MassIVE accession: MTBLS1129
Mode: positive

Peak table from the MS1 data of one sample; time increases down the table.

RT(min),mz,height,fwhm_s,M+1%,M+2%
5.45,538.203,1.7e3,2,-,-
5.45,443.270,1.6e3,3,-,-
5.45,354.286,1.6e3,14,-,-
5.46,521.218,3.7e3,3,35,-
5.46,274.968,1.7e3,3,-,-
5.46,746.569,1.6e3,9,-,-
5.47,301.132,2.9e3,1,-,-
5.47,223.987,1.6e3,2,-,-
5.48,288.200,4.9e3,4,-,-
5.49,337.232,4.0e3,5,-,-
5.49,149.081,2.4e3,37,-,-
5.49,229.139,2.6e3,6,-,-
5.49,125.087,2.0e3,10,-,-
5.49,238.943,1.8e3,59,-,-
5.50,293.210,9.1e3,4,17,-
5.50,147.035,2.3e3,2,-,-
5.50,266.929,1.8e3,4,-,-
5.50,226.145,3.6e3,3,-,-
5.50,393.309,2.9e3,3,-,-
5.51,395.325,6.3e3,3,26,-
5.51,435.318,2.7e3,3,-,-
5.51,280.099,5.9e3,1,-,-
5.51,77.039,2.4e3,2,-,-
5.51,361.870,2.2e3,2,-,-
5.51,200.938,1.9e3,17,-,-
5.52,457.229,4.2e3,3,-,-
5.52,282.907,4.0e3,5,-,-
5.52,703.574,3.1e3,16,-,-
5.52,311.145,2.6e3,4,-,-
5.52,245.914,2.4e3,18,-,-
5.52,266.935,2.0e3,4,-,-
5.52,787.604,1.7e3,9,-,-
5.52,310.233,1.6e3,2,-,-
5.53,240.965,2.2e3,10,-,-
5.53,223.990,1.8e3,4,-,-
5.54,531.265,2.4e3,3,-,-
5.54,257.975,4.0e3,13,-,-
5.54,229.942,1.9e3,3,-,-
5.55,169.976,3.0e3,51,-,-
5.55,247.891,2.5e3,5,-,-
5.55,788.619,1.9e3,3,-,-
5.55,274.965,2.1e3,28,-,-
5.55,274.273,1.6e3,18,-,-
5.56,258.278,3.3e3,2,-,-
5.56,229.142,2.7e3,4,-,-
5.56,266.929,1.7e3,2,-,-
5.57,282.903,4.3e3,14,-,-
5.57,249.920,2.3e3,10,-,-
5.57,318.299,4.9e3,3,20,-
5.57,56.966,2.3e3,84,-,-
5.58,288.200,7.2e3,3,17,-
5.58,242.282,2.0e3,6,-,-
5.58,217.104,3.3e3,3,-,-
5.59,478.326,2.1e3,14,-,-
5.59,459.379,2.0e3,3,30,-
5.59,415.217,1.6e3,2,-,-
5.59,704.577,1.6e3,30,-,-
5.59,255.010,1.6e3,7,-,-
5.60,282.907,4.0e3,6,-,-
5.60,216.089,1.9e3,5,-,-
5.60,252.113,1.8e3,3,-,-
5.61,288.920,2.0e3,9,-,-
5.61,284.140,1.7e3,3,-,-
5.61,306.124,1.7e3,3,-,-
5.62,382.317,8.6e3,2,-,-
5.62,175.131,5.9e3,3,10,-
5.62,103.074,2.1e3,3,-,-
5.62,375.213,3.2e3,3,18,-
5.63,321.129,6.7e3,3,19,-
5.63,468.309,5.6e3,3,27,-
5.63,149.060,3.8e3,2,-,-
5.63,353.078,2.3e3,3,-,-
5.63,788.608,2.2e3,8,-,-
5.63,266.935,2.0e3,5,-,-
5.63,321.133,6.6e3,3,19,-
5.63,761.592,3.4e3,2,-,-
5.63,412.781,1.7e3,4,-,-
5.63,104.107,1.6e3,3,-,-
5.64,346.310,2.8e3,3,29,-
5.64,229.139,2.6e3,10,-,-
5.64,270.316,2.1e3,3,-,-
5.65,272.933,9.1e3,25,-,-
5.65,249.915,2.1e3,2,-,-
5.65,289.926,1.8e3,27,-,-
5.67,396.310,7.6e3,3,25,-
5.67,219.896,4.4e3,30,-,-
5.67,168.023,2.7e3,41,-,-
5.67,229.142,2.5e3,2,-,-
5.67,318.878,1.6e3,3,-,-
5.68,229.942,2.0e3,18,-,-
5.68,384.296,3.3e3,3,22,-
5.68,389.252,2.9e3,3,-,-
5.68,299.892,2.0e3,31,-,-
5.69,603.534,2.9e3,66,-,-
5.69,125.087,2.4e3,11,-,-
5.69,350.254,6.3e3,5,28,11
5.69,217.104,3.2e3,3,-,-
5.69,606.553,1.9e3,38,-,-
5.70,446.311,2.9e3,3,-,-
5.70,216.089,1.7e3,3,-,-
5.70,255.010,1.7e3,4,-,-
5.71,223.987,2.0e3,8,-,-
5.72,810.595,1.6e3,8,-,-
5.73,247.894,2.6e3,3,-,-
5.73,245.917,2.2e3,5,-,-
5.73,331.844,1.7e3,7,-,-
5.73,218.908,1.7e3,3,-,-
5.73,241.970,1.7e3,2,-,-
5.74,441.211,2.2e3,3,-,-
5.75,282.907,4.1e3,5,-,-
5.75,266.284,2.6e3,3,-,-
5.75,625.246,2.5e3,3,32,-
5.75,125.083,2.3e3,11,-,-
5.75,278.027,1.9e3,33,-,-
5.75,300.289,2.1e3,3,-,-
5.76,337.271,2.3e3,3,-,-
5.76,247.891,2.4e3,2,-,-
5.76,358.167,2.0e3,3,-,-
5.77,445.338,2.3e3,3,-,-
5.77,255.013,1.7e3,7,-,-
5.77,363.148,1.6e3,3,-,-
5.77,339.070,1.5e3,8,-,-
5.78,240.965,1.9e3,4,-,-
5.78,413.269,1.8e3,5,-,-
5.79,416.337,7.0e3,3,24,-
5.79,82.016,3.8e3,4,-,-
5.80,325.197,2.3e3,3,-,-
5.80,478.291,4.1e3,6,28,-
5.80,156.987,1.8e3,66,-,-
5.80,266.641,1.6e3,5,-,-
5.81,494.323,6.4e3,6,-,-
5.81,240.267,2.3e3,4,-,-
5.81,288.270,1.6e3,3,-,-
5.82,242.282,3.6e3,4,-,-
5.82,337.277,2.3e3,3,30,-
5.82,266.935,1.9e3,14,-,-
5.83,288.920,1.9e3,13,-,-
5.83,218.911,1.7e3,4,-,-
5.83,217.104,3.6e3,5,-,-
5.83,361.272,3.5e3,4,28,-
5.84,257.979,3.3e3,3,-,-
5.84,394.293,1.7e3,3,-,-
5.84,241.970,1.9e3,4,-,-
5.85,277.236,3.4e3,3,-,-
5.85,229.139,2.8e3,4,-,-
5.85,414.755,2.3e3,124,-,-
5.85,258.278,9.9e3,3,17,-
5.86,61.007,5.7e3,187,-,-
5.86,257.975,3.4e3,9,-,-
5.86,247.894,2.5e3,7,-,-
5.86,125.087,2.4e3,5,-,-
5.86,432.419,2.2e3,3,33,-
5.86,325.197,2.3e3,3,-,-
5.86,387.270,1.8e3,3,-,-
5.86,506.202,1.7e3,3,-,-
5.86,810.596,1.6e3,21,-,-
5.86,371.766,1.6e3,18,-,-
5.87,218.908,1.8e3,8,-,-
5.88,115.962,4.2e3,81,-,-
5.88,252.126,1.6e3,2,-,-
5.88,256.299,4.6e3,3,21,-
5.88,354.282,3.0e3,3,-,-
5.88,299.892,2.1e3,19,-,-
5.88,255.010,1.6e3,3,-,-
5.89,125.083,2.7e3,3,-,-
5.89,413.269,1.7e3,2,-,-
5.90,603.529,2.6e3,3,-,-
5.90,240.965,1.9e3,15,-,-
5.90,289.922,1.5e3,3,-,-
5.90,302.306,6.5e3,3,20,-
5.90,257.979,3.2e3,3,-,-
5.90,422.326,2.5e3,3,-,-
5.91,520.340,4.0e3,3,30,-
5.91,216.086,1.8e3,4,-,-
5.91,229.945,1.8e3,2,-,-
5.91,284.295,1.8e3,3,-,-
5.92,186.980,1.6e3,5,-,-
5.92,544.337,5.4e3,3,30,-
5.92,291.646,1.7e3,3,-,-
5.92,236.073,1.5e3,3,-,-
5.93,217.104,3.2e3,3,-,-
5.93,344.314,1.6e3,3,-,-
5.93,291.196,3.7e3,3,-,-
5.93,606.553,2.1e3,19,-,-
5.93,400.271,2.0e3,37,-,-
5.94,788.609,2.8e3,3,-,-
5.94,125.087,2.4e3,6,-,-
5.94,245.914,2.3e3,9,-,-
5.94,289.926,1.7e3,14,-,-
5.95,247.891,2.4e3,6,-,-
5.95,478.327,1.8e3,8,-,-
5.96,442.353,5.7e3,3,24,-
5.96,249.915,2.0e3,7,-,-
5.96,111.009,1.9e3,40,-,-
5.96,266.929,1.8e3,3,-,-
5.96,570.284,1.8e3,3,38,-
5.96,255.010,1.6e3,22,-,-
5.97,165.988,3.2e3,49,-,-
5.97,482.326,2.4e3,3,39,-
5.97,439.194,1.6e3,3,-,-
5.97,526.292,6.6e3,3,24,18
5.97,603.290,2.3e3,4,-,-
5.97,274.965,1.9e3,5,-,-
5.97,659.246,1.8e3,3,-,-
5.97,236.073,1.6e3,3,-,-
5.98,532.378,1.7e3,3,-,-
5.98,283.017,1.6e3,2,-,-
5.98,288.920,1.9e3,5,-,-
5.99,568.339,1.0e4,3,27,-
5.99,165.046,2.7e3,67,-,-
5.99,302.215,1.9e3,2,-,-
5.99,303.645,3.2e3,3,-,-
5.99,125.083,2.7e3,5,-,-
6.00,478.291,3.1e3,2,-,-
6.00,479.185,2.6e3,3,-,-
6.00,524.272,2.1e3,4,-,-
6.00,497.198,2.0e3,3,-,-
6.00,361.272,1.5e3,3,-,-
6.01,504.306,2.7e3,6,-,-
6.01,524.279,2.1e3,3,-,-
6.01,177.952,1.7e3,29,-,-
6.01,318.879,9.6e3,1,-,-
6.01,345.883,7.0e3,2,-,-
6.01,216.950,3.3e3,283,-,-
6.01,77.039,2.5e3,2,-,-
6.01,302.079,2.2e3,2,-,-
6.01,199.942,1.9e3,5,-,-
6.01,147.088,1.7e3,3,-,-
6.02,223.987,2.0e3,8,-,-
6.02,279.647,8.7e3,3,29,-
6.02,566.324,4.5e3,3,-,-
6.02,542.320,3.2e3,3,-,-
6.02,247.891,2.5e3,7,-,-
6.02,628.293,2.4e3,3,35,-
6.02,333.622,1.8e3,3,-,-
6.03,431.313,5.7e3,3,28,-
6.03,229.139,3.0e3,11,-,-
6.03,604.294,2.8e3,3,-,-
6.03,327.077,3.9e3,4,18,-
6.03,218.908,1.7e3,5,-,-
6.04,266.935,2.1e3,4,-,-
6.05,412.780,1.8e3,3,-,-
6.06,791.555,1.5e3,4,-,-
6.06,233.077,2.2e3,111,-,-
6.06,530.290,1.7e3,3,39,-
6.07,282.907,4.2e3,5,-,-
6.07,289.153,3.2e3,3,-,-
6.07,112.006,2.3e3,158,-,-
6.07,282.903,4.2e3,15,-,-
6.07,257.979,3.3e3,3,-,-
6.07,288.923,1.7e3,4,-,-
6.08,472.340,2.5e3,3,35,-
6.09,261.110,2.7e3,15,-,-
6.09,247.894,2.3e3,3,-,-
6.09,229.942,1.8e3,12,-,-
6.09,204.889,2.2e3,44,-,-
6.10,236.073,1.7e3,3,-,-
6.10,257.975,3.6e3,12,-,-
6.10,73.531,3.3e3,84,-,-
6.10,344.874,2.9e3,50,-,-
6.10,216.083,1.6e3,3,-,-
6.11,266.247,2.3e3,3,-,-
6.11,371.764,2.0e3,12,-,-
6.11,266.935,2.0e3,3,-,-
6.11,219.896,3.1e3,23,-,-
6.12,330.339,8.1e3,3,-,-
6.12,229.142,3.2e3,6,-,-
6.12,278.027,1.5e3,15,-,-
6.12,330.335,8.7e3,3,20,-
6.12,217.104,4.1e3,2,-,-
6.12,125.086,3.1e3,16,-,-
6.12,223.990,2.1e3,3,-,-
6.12,288.920,1.7e3,4,-,-
6.13,235.169,2.7e3,3,-,-
6.13,448.341,1.0e4,3,25,-
6.13,386.326,7.1e3,3,26,-
6.13,354.283,2.6e3,9,-,-
6.13,247.891,2.1e3,6,-,-
6.13,371.769,1.8e3,3,-,-
6.13,238.943,1.8e3,24,-,-
6.14,475.411,2.7e3,5,26,-
6.14,215.927,2.2e3,3,-,-
6.14,606.554,2.2e3,17,-,-
6.14,240.968,2.0e3,4,-,-
6.14,249.918,1.9e3,3,-,-
6.14,266.929,1.8e3,3,-,-
6.14,218.908,1.6e3,7,-,-
6.15,301.075,3.6e3,60,-,-
6.15,229.139,3.0e3,4,-,-
6.15,437.195,2.6e3,4,-,-
6.15,260.925,2.3e3,29,-,-
6.15,216.086,2.1e3,3,-,-
6.16,249.915,1.8e3,5,-,-
6.16,570.353,1.8e3,3,29,-
6.16,266.932,1.7e3,2,-,-
6.17,298.347,4.1e3,3,-,-
6.17,217.101,3.6e3,2,-,-
6.17,331.842,1.7e3,19,-,-
6.17,279.233,2.5e3,4,-,-
6.18,104.107,7.0e3,3,-,-
6.18,267.648,6.5e3,3,27,-
6.18,215.092,4.2e3,201,-,-
6.18,518.317,3.3e3,3,33,-
6.18,580.290,2.3e3,3,-,-
6.18,286.307,2.2e3,3,-,-
6.18,216.089,1.7e3,2,-,-
6.18,274.965,1.6e3,6,-,-
6.18,286.310,2.1e3,3,-,-
6.18,524.298,1.6e3,5,-,-
6.18,309.621,1.6e3,3,-,-
6.19,240.965,2.0e3,7,-,-
6.19,288.923,1.7e3,2,-,-
6.20,156.040,4.5e3,70,-,-
6.20,245.917,1.9e3,4,-,-
6.20,229.142,3.2e3,4,-,-
6.20,502.293,2.7e3,2,32,-
6.20,475.215,2.1e3,5,-,-
6.21,522.354,4.1e3,6,33,-
6.22,502.288,2.6e3,6,33,-
6.22,168.025,2.1e3,2,-,-
6.22,289.927,1.7e3,21,-,-
6.22,259.631,3.3e3,5,-,-
6.22,518.254,2.8e3,3,-,-
6.23,474.359,1.9e3,3,34,-
6.23,288.920,1.6e3,4,-,-
6.24,256.954,3.1e3,6,-,-
6.24,299.892,2.0e3,35,-,-
6.24,370.354,8.5e3,78,-,-
6.24,303.232,3.8e3,3,19,-
6.24,758.568,3.1e3,121,-,-
6.24,504.307,1.6e3,2,-,-
6.25,282.903,4.1e3,17,-,-
6.25,810.599,1.9e3,8,-,-
6.25,789.621,1.6e3,21,-,-
6.25,796.537,1.0e4,3,38,12
6.25,412.340,2.6e3,3,-,-
6.25,354.282,2.6e3,5,-,-
6.26,137.987,1.8e3,34,-,-
6.26,546.354,7.7e3,3,28,-
6.26,217.101,4.2e3,3,-,-
6.26,292.654,2.0e3,3,50,-
6.26,801.496,1.6e3,3,58,-
6.26,216.086,1.5e3,3,-,-
6.27,757.469,1.0e4,3,-,-
6.27,247.894,1.9e3,3,-,-
6.28,329.210,4.2e3,3,16,-
6.28,240.968,1.7e3,5,-,-
6.28,401.287,3.0e3,4,26,-
6.28,380.339,2.9e3,3,21,-
6.28,297.261,2.9e3,3,-,-
6.28,375.203,2.1e3,4,-,-
6.28,373.236,1.9e3,3,-,-
6.28,245.914,1.9e3,3,-,-
6.28,169.976,1.7e3,14,-,-
6.29,691.462,3.6e3,3,-,-
6.29,729.418,3.5e3,3,36,18
6.29,352.305,3.0e3,3,-,-
6.29,400.271,2.8e3,18,-,-
6.29,380.335,2.8e3,2,22,-
6.29,249.915,1.8e3,5,-,-
6.29,539.275,1.8e3,3,-,-
6.29,195.121,1.7e3,3,-,-
6.29,229.139,3.1e3,5,-,-
6.31,647.435,7.5e3,3,-,-
6.31,664.722,6.1e3,2,-,-
6.31,685.391,5.6e3,3,37,17
6.31,530.322,2.7e3,5,27,-
6.31,343.195,2.6e3,2,-,-
6.31,289.177,1.8e3,3,-,-
6.31,318.118,1.5e3,3,-,-
6.32,309.622,9.1e3,3,34,-
6.32,276.650,8.7e3,3,-,-
6.32,478.326,6.4e3,6,26,-
6.32,564.314,3.0e3,3,-,-
6.32,515.312,2.8e3,1,52,-
6.32,534.295,2.5e3,2,-,-
6.32,459.248,2.0e3,2,-,-
6.32,177.952,1.8e3,15,-,-
6.32,280.170,1.8e3,2,-,-
6.32,784.581,1.7e3,36,-,-
6.32,641.365,8.4e3,3,31,14
6.32,301.635,3.8e3,3,40,-
6.33,604.424,4.2e3,3,-,-
6.33,321.182,3.3e3,3,37,-
6.33,177.957,1.8e3,3,-,-
6.33,450.355,9.1e3,2,27,-
6.34,273.955,2.8e3,2,-,-
6.35,522.353,1.0e4,3,26,-
6.35,560.411,5.6e3,3,25,-
6.35,473.264,1.6e3,2,-,-
6.35,299.169,4.3e3,4,-,-
6.35,277.154,3.8e3,5,-,-
6.35,280.653,2.8e3,3,-,-
6.35,337.271,1.8e3,3,-,-
6.35,169.980,1.6e3,4,-,-
6.36,233.190,2.5e3,6,-,-
6.36,266.935,1.8e3,2,-,-
6.37,359.205,2.4e3,2,-,-
6.37,236.999,2.2e3,11,-,-
6.37,274.965,1.6e3,9,-,-
